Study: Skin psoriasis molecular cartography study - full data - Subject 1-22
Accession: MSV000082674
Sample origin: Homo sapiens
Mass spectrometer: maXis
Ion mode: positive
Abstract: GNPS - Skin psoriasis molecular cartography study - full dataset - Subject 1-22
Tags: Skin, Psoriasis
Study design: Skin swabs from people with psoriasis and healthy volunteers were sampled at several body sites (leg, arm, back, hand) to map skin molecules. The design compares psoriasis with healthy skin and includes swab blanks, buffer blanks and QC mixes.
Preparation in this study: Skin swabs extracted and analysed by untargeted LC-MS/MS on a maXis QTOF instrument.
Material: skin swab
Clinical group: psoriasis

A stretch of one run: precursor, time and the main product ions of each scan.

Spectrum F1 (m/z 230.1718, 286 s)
  '124.085' '689'
  '155.140' '999'
  '200.072' '427'
  '212.239' '495'
  '215.035' '398'

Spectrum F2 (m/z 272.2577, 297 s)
  '169.079' '51'
  '183.180' '82'
  '195.129' '75'
  '204.012' '83'
  '224.238' '119'
  '230.106' '50'
  '236.243' '75'
  '248.979' '51'
  '254.244' '999'
  '255.251' '146'

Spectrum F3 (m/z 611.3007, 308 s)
  '185.092' '141'
  '197.085' '88'
  '197.134' '81'
  '211.097' '149'
  '227.125' '80'
  '285.128' '75'
  '383.223' '77'
  '423.195' '153'
  '437.211' '97'
  '611.298' '999'

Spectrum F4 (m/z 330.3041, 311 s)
  '109.099' '100'
  '125.093' '88'
  '194.983' '116'
  '264.269' '228'
  '276.258' '103'
  '292.259' '106'
  '294.278' '999'
  '295.286' '150'
  '312.289' '117'
  '313.286' '99'

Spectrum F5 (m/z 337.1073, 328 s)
  '97.100' '81'
  '235.140' '97'
  '248.203' '64'
  '261.181' '113'
  '263.087' '91'
  '281.873' '91'
  '313.197' '66'
  '332.170' '111'
  '335.223' '199'
  '337.104' '999'

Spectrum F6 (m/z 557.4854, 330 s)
  '97.024' '83'
  '204.099' '89'
  '282.282' '999'
  '283.278' '431'
  '300.288' '370'
  '301.294' '241'
  '302.168' '534'
  '343.191' '74'
  '348.238' '80'
  '381.265' '86'

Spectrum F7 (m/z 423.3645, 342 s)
  '95.088' '34'
  '167.105' '29'
  '215.202' '27'
  '231.057' '29'
  '320.294' '999'
  '321.139' '31'
  '321.296' '201'
  '359.216' '32'
  '359.261' '32'
  '361.975' '32'

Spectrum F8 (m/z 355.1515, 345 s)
  '85.101' '102'
  '111.120' '90'
  '121.071' '144'
  '149.130' '85'
  '179.092' '119'
  '275.200' '85'
  '321.075' '81'
  '321.243' '87'
  '331.304' '116'
  '355.149' '999'

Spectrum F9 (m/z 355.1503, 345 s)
  '85.062' '56'
  '147.081' '56'
  '199.100' '56'
  '221.125' '62'
  '235.102' '55'
  '238.228' '66'
  '275.194' '84'
  '331.191' '126'
  '333.145' '59'
  '355.151' '999'

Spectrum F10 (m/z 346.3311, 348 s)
  '135.114' '65'
  '250.933' '47'
  '270.325' '47'
  '271.114' '66'
  '282.302' '50'
  '308.291' '72'
  '310.309' '109'
  '311.318' '49'
  '328.315' '133'
  '346.328' '999'

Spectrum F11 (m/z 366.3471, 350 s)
  '109.068' '82'
  '117.995' '70'
  '133.084' '55'
  '173.096' '58'
  '251.182' '74'
  '282.233' '62'
  '282.276' '392'
  '283.279' '53'
  '347.219' '51'
  '366.346' '999'

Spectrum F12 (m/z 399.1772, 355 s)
  '296.294' '999'
  '297.299' '245'
  '301.096' '23'
  '319.223' '26'
  '380.304' '20'
  '399.181' '135'

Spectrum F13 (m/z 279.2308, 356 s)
  '95.090' '999'
  '109.101' '379'
  '123.116' '639'
  '137.137' '438'
  '151.162' '383'
  '153.126' '301'
  '173.131' '402'
  '234.235' '269'
  '260.983' '337'
  '261.227' '356'

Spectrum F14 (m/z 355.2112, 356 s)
  '89.062' '131'
  '107.072' '999'
  '171.138' '79'
  '181.115' '92'
  '187.030' '162'
  '245.232' '68'
  '275.199' '61'
  '275.260' '187'
  '313.282' '75'
  '331.303' '141'

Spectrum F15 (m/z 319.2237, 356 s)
  '226.087' '687'
  '269.156' '853'
  '275.170' '999'

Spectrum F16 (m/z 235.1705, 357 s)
  '117.968' '297'
  '131.059' '859'
  '165.167' '952'
  '175.151' '703'
  '176.967' '874'
  '179.113' '999'
  '213.995' '952'
  '228.957' '281'

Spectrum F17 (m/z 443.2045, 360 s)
  '178.883' '41'
  '196.119' '60'
  '237.145' '50'
  '308.221' '44'
  '317.222' '45'
  '319.222' '40'
  '321.266' '34'
  '364.250' '52'
  '441.131' '44'
  '443.206' '999'

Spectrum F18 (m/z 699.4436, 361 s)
  '126.107' '59'
  '174.096' '60'
  '199.089' '70'
  '357.204' '58'
  '443.212' '91'
  '479.316' '78'
  '627.502' '64'
  '655.385' '76'
  '697.423' '85'
  '699.445' '999'

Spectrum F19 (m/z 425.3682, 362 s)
  '247.249' '26'
  '322.309' '999'
  '323.314' '233'
  '341.266' '22'
  '425.372' '303'

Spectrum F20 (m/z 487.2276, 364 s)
  '175.053' '59'
  '212.172' '58'
  '277.216' '57'
  '290.195' '65'
  '294.233' '58'
  '313.261' '79'
  '408.370' '73'
  '467.333' '55'
  '481.201' '101'
  '487.233' '999'

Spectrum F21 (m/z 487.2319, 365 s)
  '169.103' '73'
  '193.085' '86'
  '203.108' '88'
  '229.197' '76'
  '334.195' '73'
  '363.248' '77'
  '407.331' '77'
  '460.210' '73'
  '471.340' '110'
  '487.231' '999'

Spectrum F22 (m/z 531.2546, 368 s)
  '109.065' '61'
  '177.107' '46'
  '183.117' '45'
  '227.131' '55'
  '254.979' '44'
  '277.178' '44'
  '451.295' '80'
  '451.373' '110'
  '452.358' '74'
  '531.253' '999'

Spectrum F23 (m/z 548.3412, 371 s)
  '174.061' '169'
  '177.108' '292'
  '183.100' '160'
  '213.117' '199'
  '311.150' '167'
  '384.210' '187'
  '451.367' '484'
  '452.364' '167'
  '468.390' '999'
  '469.391' '253'

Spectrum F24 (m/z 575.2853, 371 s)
  '151.111' '28'
  '187.031' '35'
  '239.085' '26'
  '252.084' '27'
  '455.327' '115'
  '456.343' '40'
  '495.392' '48'
  '496.396' '59'
  '573.317' '26'
  '575.285' '999'

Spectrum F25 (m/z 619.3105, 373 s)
  '225.927' '33'
  '239.090' '37'
  '290.930' '35'
  '413.973' '35'
  '455.978' '35'
  '499.360' '109'
  '500.360' '43'
  '540.004' '72'
  '558.013' '45'
  '619.311' '999'

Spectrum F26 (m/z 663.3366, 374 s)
  '239.088' '27'
  '283.113' '30'
  '309.129' '15'
  '319.221' '15'
  '363.244' '18'
  '543.386' '177'
  '544.391' '61'
  '563.398' '32'
  '583.435' '28'
  '663.335' '999'

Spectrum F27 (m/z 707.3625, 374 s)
  '239.091' '22'
  '291.201' '21'
  '317.079' '20'
  '501.283' '21'
  '517.310' '23'
  '587.418' '85'
  '588.414' '25'
  '605.428' '27'
  '607.427' '33'
  '707.361' '999'

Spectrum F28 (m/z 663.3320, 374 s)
  '133.088' '43'
  '187.107' '22'
  '349.195' '22'
  '443.308' '20'
  '543.382' '126'
  '561.396' '21'
  '564.397' '22'
  '583.388' '24'
  '583.438' '49'
  '663.336' '999'

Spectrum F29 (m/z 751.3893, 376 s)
  '117.088' '54'
  '133.087' '44'
  '320.239' '42'
  '631.442' '74'
  '632.441' '104'
  '650.451' '68'
  '671.492' '73'
  '731.370' '43'
  '749.440' '80'
  '751.386' '999'

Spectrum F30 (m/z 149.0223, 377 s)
  '148.077' '107'
  '149.022' '999'
  '149.068' '131'
  '149.142' '103'

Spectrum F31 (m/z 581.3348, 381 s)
  '95.082' '50'
  '163.071' '73'
  '283.164' '46'
  '373.261' '57'
  '393.216' '92'
  '410.311' '50'
  '453.315' '58'
  '465.185' '47'
  '579.313' '59'
  '581.328' '999'

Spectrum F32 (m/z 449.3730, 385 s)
  '126.050' '81'
  '201.188' '109'
  '247.103' '66'
  '283.079' '61'
  '324.323' '81'
  '346.303' '297'
  '361.281' '65'
  '391.370' '169'
  '441.397' '91'
  '449.367' '999'

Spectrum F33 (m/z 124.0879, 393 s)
  '106.029' '57'
  '124.088' '999'

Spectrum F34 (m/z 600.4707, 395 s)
  '133.087' '182'
  '175.149' '196'
  '177.117' '179'
  '283.253' '157'
  '310.202' '155'
  '387.173' '210'
  '581.375' '201'
  '583.437' '546'
  '584.442' '326'
  '600.477' '999'

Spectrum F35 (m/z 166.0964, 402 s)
  '85.035' '47'
  '107.013' '152'
  '121.063' '106'
  '166.100' '999'

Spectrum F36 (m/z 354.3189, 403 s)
  '131.090' '99'
  '161.128' '102'
  '171.114' '94'
  '201.160' '121'
  '267.270' '94'
  '296.211' '113'
  '313.294' '335'
  '331.300' '999'
  '332.306' '442'
  '354.315' '566'

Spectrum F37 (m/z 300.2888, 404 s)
  '113.066' '62'
  '121.100' '111'
  '153.158' '47'
  '221.223' '65'
  '243.152' '60'
  '257.161' '95'
  '263.231' '83'
  '264.234' '51'
  '281.237' '66'
  '300.293' '999'

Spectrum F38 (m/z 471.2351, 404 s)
  '201.164' '74'
  '202.768' '59'
  '334.236' '61'
  '335.226' '52'
  '430.379' '89'
  '451.307' '83'
  '452.242' '69'
  '453.361' '77'
  '455.344' '63'
  '471.236' '999'

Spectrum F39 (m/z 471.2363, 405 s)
  '95.083' '91'
  '157.105' '85'
  '168.034' '98'
  '176.077' '86'
  '210.178' '133'
  '327.282' '67'
  '401.178' '100'
  '451.250' '88'
  '453.300' '105'
  '471.233' '999'

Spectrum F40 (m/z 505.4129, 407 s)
  '145.121' '999'
  '147.130' '208'
  '175.132' '113'
  '181.081' '258'
  '227.126' '150'
  '253.197' '168'
  '280.190' '116'
  '305.215' '142'
  '503.302' '150'
  '503.328' '189'

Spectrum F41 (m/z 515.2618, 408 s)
  '121.100' '95'
  '129.067' '100'
  '135.079' '71'
  '177.113' '69'
  '189.163' '76'
  '254.214' '74'
  '435.365' '76'
  '453.349' '76'
  '495.376' '85'
  '515.257' '999'

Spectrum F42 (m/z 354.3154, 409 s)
  '115.084' '280'
  '139.144' '100'
  '165.161' '116'
  '263.236' '254'
  '313.289' '244'
  '331.301' '999'
  '332.305' '377'
  '334.301' '179'
  '349.324' '179'
  '354.319' '700'

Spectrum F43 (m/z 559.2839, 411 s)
  '137.059' '82'
  '187.132' '91'
  '228.132' '126'
  '237.077' '74'
  '247.150' '81'
  '369.182' '126'
  '391.269' '78'
  '439.352' '99'
  '480.323' '67'
  '559.290' '999'

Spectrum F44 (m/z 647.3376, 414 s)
  '127.074' '27'
  '183.100' '37'
  '197.120' '29'
  '203.106' '23'
  '347.269' '31'
  '437.306' '25'
  '456.309' '30'
  '469.278' '22'
  '527.403' '56'
  '647.344' '999'

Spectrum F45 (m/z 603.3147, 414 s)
  '110.068' '41'
  '133.091' '50'
  '143.110' '45'
  '312.259' '39'
  '469.287' '42'
  '483.363' '93'
  '499.352' '65'
  '523.358' '55'
  '523.420' '166'
  '603.312' '999'

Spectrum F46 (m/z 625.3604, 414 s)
  '227.925' '83'
  '248.912' '59'
  '249.934' '67'
  '540.015' '76'
  '545.399' '999'
  '546.404' '284'
  '547.406' '102'
  '558.013' '62'
  '622.033' '653'
  '623.033' '435'

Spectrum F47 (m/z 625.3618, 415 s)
  '125.098' '43'
  '245.939' '43'
  '393.977' '81'
  '477.980' '40'
  '545.404' '999'
  '546.407' '268'
  '547.409' '92'
  '558.018' '59'
  '622.027' '621'
  '623.031' '272'

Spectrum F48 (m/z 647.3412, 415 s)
  '170.120' '16'
  '221.111' '15'
  '239.093' '17'
  '239.147' '18'
  '265.098' '15'
  '395.287' '16'
  '527.392' '102'
  '528.402' '49'
  '567.448' '29'
  '647.340' '999'

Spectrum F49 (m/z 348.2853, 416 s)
  '141.125' '712'
  '177.162' '616'
  '200.019' '506'
  '267.127' '315'
  '331.195' '999'

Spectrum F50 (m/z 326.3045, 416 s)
  '95.084' '58'
  '109.100' '56'
  '172.933' '23'
  '179.181' '47'
  '239.235' '40'
  '265.254' '41'
  '303.190' '44'
  '307.264' '38'
  '309.284' '142'
  '326.302' '999'

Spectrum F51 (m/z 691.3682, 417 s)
  '133.083' '28'
  '143.104' '21'
  '235.165' '21'
  '243.121' '22'
  '327.200' '23'
  '571.423' '131'
  '572.432' '23'
  '611.477' '51'
  '689.417' '24'
  '691.368' '999'

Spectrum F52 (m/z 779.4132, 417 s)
  '243.137' '59'
  '431.222' '48'
  '659.491' '140'
  '660.497' '85'
  '675.475' '55'
  '677.489' '125'
  '678.479' '110'
  '679.476' '95'
  '694.004' '105'
  '779.414' '999'

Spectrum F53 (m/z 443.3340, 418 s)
  '121.103' '43'
  '199.143' '51'
  '223.132' '62'
  '300.263' '55'
  '313.166' '58'
  '317.239' '43'
  '339.307' '79'
  '402.240' '62'
  '441.389' '48'
  '443.338' '999'

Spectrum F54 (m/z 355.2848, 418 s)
  '95.017' '105'
  '117.070' '98'
  '119.071' '113'
  '126.062' '87'
  '133.084' '82'
  '185.113' '92'
  '303.289' '87'
  '331.303' '999'
  '332.306' '85'
  '355.280' '912'

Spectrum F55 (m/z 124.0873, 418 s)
  '107.060' '80'
  '124.088' '999'

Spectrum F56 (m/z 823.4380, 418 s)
  '325.202' '51'
  '432.325' '57'
  '453.309' '56'
  '534.878' '57'
  '703.480' '54'
  '705.499' '57'
  '723.529' '79'
  '743.543' '75'
  '821.504' '65'
  '823.450' '999'

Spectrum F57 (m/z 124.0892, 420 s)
  '123.093' '170'
  '124.037' '194'
  '124.086' '999'

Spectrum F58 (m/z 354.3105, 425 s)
  '90.053' '84'
  '95.017' '155'
  '97.071' '66'
  '113.029' '79'
  '147.088' '107'
  '313.291' '245'
  '331.304' '999'
  '332.305' '363'
  '333.314' '67'
  '349.309' '94'

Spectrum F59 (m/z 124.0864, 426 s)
  '123.188' '20'
  '124.037' '192'
  '124.088' '999'
  '124.507' '11'

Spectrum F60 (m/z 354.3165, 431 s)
  '97.102' '119'
  '111.114' '126'
  '230.140' '96'
  '313.292' '185'
  '331.304' '860'
  '332.306' '215'
  '333.302' '124'
  '335.292' '128'
  '349.318' '98'
  '354.318' '999'
